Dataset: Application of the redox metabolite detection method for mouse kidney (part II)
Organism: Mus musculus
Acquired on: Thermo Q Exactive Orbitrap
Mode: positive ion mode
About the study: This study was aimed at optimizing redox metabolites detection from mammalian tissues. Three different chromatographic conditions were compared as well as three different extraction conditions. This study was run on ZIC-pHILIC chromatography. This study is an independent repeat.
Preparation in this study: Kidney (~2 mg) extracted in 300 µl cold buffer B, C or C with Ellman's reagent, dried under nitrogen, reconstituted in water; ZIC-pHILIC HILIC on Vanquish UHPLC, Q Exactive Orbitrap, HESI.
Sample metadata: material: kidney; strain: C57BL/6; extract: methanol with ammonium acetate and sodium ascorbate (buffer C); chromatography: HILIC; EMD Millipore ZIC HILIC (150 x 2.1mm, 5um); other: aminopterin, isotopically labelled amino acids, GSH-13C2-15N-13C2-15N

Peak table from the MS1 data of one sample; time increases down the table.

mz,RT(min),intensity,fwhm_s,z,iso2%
70.065,14.71,1.6e5,27,-,-
197.101,14.74,6.4e5,25,-,-
219.083,14.74,2.6e5,22,-,-
184.124,14.74,1.3e5,28,-,-
176.116,14.76,7.5e5,30,1,-
793.746,14.76,7.3e4,15,-,-
175.127,14.79,3.0e5,22,-,-
175.181,14.79,9.9e4,25,-,-
116.071,14.81,1.5e5,36,-,-
175.108,14.81,1.0e5,31,-,-
835.311,14.81,8.0e4,24,-,-
177.123,14.84,1.9e5,30,-,-
881.549,14.84,7.6e4,9,-,-
175.127,14.86,3.2e5,13,-,-
253.096,14.86,9.3e4,21,-,-
793.543,14.86,7.0e4,21,-,-
175.133,14.89,7.8e4,28,-,-
881.496,14.94,7.7e4,12,-,-
184.889,15.01,1.1e5,184,-,-
162.907,15.06,1.3e5,178,-,-
175.129,15.06,1.1e5,37,-,-
714.559,15.11,1.2e5,13,-,-
659.748,15.11,7.1e4,25,-,-
258.110,15.24,6.8e5,6,-,-
132.077,15.24,1.7e5,7,-,-
162.112,15.24,8.4e4,9,-,-
189.134,15.39,2.1e5,25,-,-
881.719,15.39,7.1e4,21,-,-
933.346,15.51,7.6e4,13,-,-
101.071,15.78,9.7e4,43,-,-
120.102,16.08,1.7e5,214,-,-
258.110,16.11,1.4e5,9,-,-
258.110,16.46,9.4e4,7,-,-
258.110,16.88,1.8e5,6,-,-
275.207,17.28,7.6e4,54,-,-
452.881,17.48,8.0e4,187,-,-
181.939,17.68,1.2e5,39,1,34
352.921,17.88,1.1e5,204,-,-
339.264,17.91,2.3e5,300,-,-
346.982,17.91,1.8e5,165,-,-
233.967,17.93,3.8e5,198,-,-
197.017,17.93,1.2e5,171,-,-
139.123,18.01,9.8e5,241,-,-
120.024,18.06,8.2e4,177,-,-
164.103,18.08,5.4e5,51,1,-
257.967,18.08,1.5e5,201,-,-
174.001,18.11,2.7e5,153,-,-
311.945,18.13,1.5e5,196,-,-
274.994,18.13,7.6e4,148,-,-
351.937,18.21,2.9e5,213,1,10
251.978,18.26,9.0e4,165,-,-
198.001,18.33,1.8e5,190,-,-
378.900,18.33,1.1e5,172,-,-
297.960,18.33,9.8e4,192,-,-
234.181,18.38,1.5e5,93,-,-
195.983,18.43,7.3e4,112,-,-
374.903,18.46,3.2e5,190,-,-
250.994,18.46,1.0e5,145,-,-
273.960,18.58,3.1e5,177,-,-
375.937,18.58,9.1e4,219,-,-
155.990,18.68,1.2e5,150,-,-
300.923,18.68,7.8e4,138,-,-
418.893,18.71,1.3e5,147,-,-
120.972,18.71,7.5e4,303,-,-
274.944,18.78,2.7e5,165,-,-
166.090,18.81,8.0e4,39,-,-
143.040,18.93,2.5e5,231,-,-
162.929,18.98,3.4e5,301,-,-
196.967,19.01,1.4e5,120,-,-
296.926,19.06,3.5e5,85,-,-
136.950,19.06,1.4e5,270,-,-
422.864,19.06,1.1e5,54,-,-
340.916,19.06,1.1e5,82,-,-
406.888,19.08,7.4e4,19,-,-
218.949,19.11,2.3e5,51,-,-
202.921,19.13,4.7e5,46,-,-
268.893,19.13,3.1e5,24,-,-
362.898,19.13,2.1e5,33,1,-
186.944,19.13,1.6e5,52,-,-
186.912,19.13,1.1e5,24,-,-
284.920,19.13,8.9e4,19,-,-
226.936,19.16,1.4e5,22,-,-
366.869,19.16,8.4e4,13,-,-
308.885,19.18,2.9e5,16,-,-
306.902,19.18,9.4e4,18,-,-
374.857,19.21,2.4e5,16,-,-
414.850,19.21,1.9e5,18,-,-
292.908,19.21,1.1e5,19,-,-
226.904,19.21,9.1e4,24,-,-
358.880,19.21,8.5e4,19,-,-
266.897,19.21,7.9e4,15,-,-
290.884,19.21,7.5e4,18,-,-
464.844,19.21,7.2e4,28,-,-
484.895,19.23,2.8e5,55,-,-
312.907,19.23,1.4e5,51,-,-
480.821,19.23,1.2e5,16,-,-
286.928,19.23,1.2e5,54,-,-
250.051,19.23,1.0e5,24,-,-
586.786,19.23,8.4e4,22,-,-
398.872,19.23,8.1e4,24,-,-
546.793,19.26,1.5e5,16,-,-
378.879,19.26,1.5e5,52,-,-
484.844,19.26,1.1e5,49,-,-
652.757,19.26,1.0e5,15,-,-
584.799,19.28,1.2e5,33,-,-
444.851,19.28,9.9e4,51,-,-
498.830,19.30,8.3e4,43,-,-
531.815,19.35,1.3e5,40,-,-
551.812,19.35,1.2e5,40,-,-
418.871,19.35,7.1e4,49,-,-
128.948,19.45,1.9e5,25,-,-
398.885,19.48,1.4e5,46,-,-
793.766,19.48,1.0e5,37,-,-
256.059,19.48,7.1e4,43,-,-
760.793,19.50,2.4e5,39,-,-
844.776,19.50,2.2e5,33,-,-
800.812,19.50,1.9e5,37,-,-
824.767,19.50,1.3e5,30,-,-
711.755,19.50,9.8e4,36,-,-
795.738,19.50,7.8e4,31,-,-
846.748,19.50,7.6e4,31,-,-
758.821,19.55,1.1e5,34,-,-
888.741,19.55,8.9e4,37,-,-
689.774,19.55,7.4e4,40,-,-
654.829,19.58,5.8e5,40,-,-
822.794,19.58,3.3e5,39,-,-
906.776,19.58,2.6e5,39,-,-
727.821,19.58,2.6e5,36,-,-
769.812,19.58,2.4e5,34,-,-
853.794,19.58,1.9e5,34,-,-
275.913,19.58,1.8e5,39,-,-
875.776,19.58,1.7e5,37,-,-
855.767,19.58,1.4e5,33,-,-
954.685,19.58,1.4e5,42,-,-
959.758,19.58,1.2e5,37,-,-
610.865,19.58,9.1e4,43,-,-
842.803,19.58,8.6e4,34,-,-
686.331,19.58,8.1e4,34,2,-
663.848,19.58,7.9e4,31,-,-
678.771,19.58,7.6e4,34,-,-
694.848,19.58,7.1e4,39,-,-
676.811,19.60,5.2e5,43,1,-
464.883,19.60,4.9e5,37,-,-
592.802,19.60,4.2e5,43,-,-
358.892,19.60,3.6e5,45,-,-
804.758,19.60,3.5e5,40,1,-
738.812,19.60,3.3e5,40,-,-
234.077,19.60,3.1e5,54,-,-
718.803,19.60,2.2e5,37,-,-
561.829,19.60,1.6e5,37,-,-
645.811,19.60,1.4e5,40,-,-
550.837,19.60,1.4e5,42,-,-
466.841,19.60,1.4e5,40,-,-
950.740,19.60,1.3e5,36,-,-
897.758,19.60,1.3e5,34,-,-
762.767,19.60,1.1e5,34,-,-
910.722,19.60,1.1e5,39,-,-
932.703,19.60,1.0e5,40,-,-
835.757,19.60,9.6e4,34,-,-
837.730,19.60,9.2e4,37,-,-
636.793,19.63,7.4e5,42,-,-
658.774,19.63,6.6e5,40,-,-
592.828,19.63,6.0e5,43,-,-
526.883,19.63,5.0e5,43,1,-
380.900,19.63,4.9e5,37,-,-
720.775,19.63,4.8e5,39,-,-
128.948,19.63,3.4e5,18,-,-
548.865,19.63,3.1e5,40,-,-
212.936,19.63,3.0e5,30,-,-
716.830,19.63,3.0e5,42,1,-
581.838,19.63,2.8e5,37,-,-
826.739,19.63,2.7e5,39,-,-
685.830,19.63,2.6e5,39,1,-
696.821,19.63,2.5e5,39,-,-
707.812,19.63,2.4e5,37,-,-
612.838,19.63,2.2e5,40,-,-
928.758,19.63,2.2e5,37,-,-
180.964,19.63,2.1e5,60,-,-
811.803,19.63,2.1e5,34,1,-
605.792,19.63,2.1e5,36,-,-
864.785,19.63,2.0e5,36,-,-
742.757,19.63,2.0e5,40,-,-
802.785,19.63,2.0e5,36,-,-
583.811,19.63,2.0e5,33,-,-
634.820,19.63,2.0e5,34,-,-
603.820,19.63,1.9e5,37,-,-
791.794,19.63,1.9e5,36,-,-
594.802,19.63,1.6e5,28,-,-
519.839,19.63,1.4e5,39,-,-
435.855,19.63,1.4e5,40,-,-
866.759,19.63,1.2e5,28,-,-
939.748,19.63,1.2e5,31,-,-
884.794,19.63,1.1e5,40,-,-
877.748,19.63,1.0e5,27,-,-
447.347,19.63,1.0e5,49,-,-
590.856,19.63,9.9e4,36,-,-
625.800,19.63,9.3e4,28,-,-
234.905,19.63,8.8e4,33,-,-
739.313,19.63,8.1e4,28,-,-
477.846,19.63,7.5e4,33,-,-
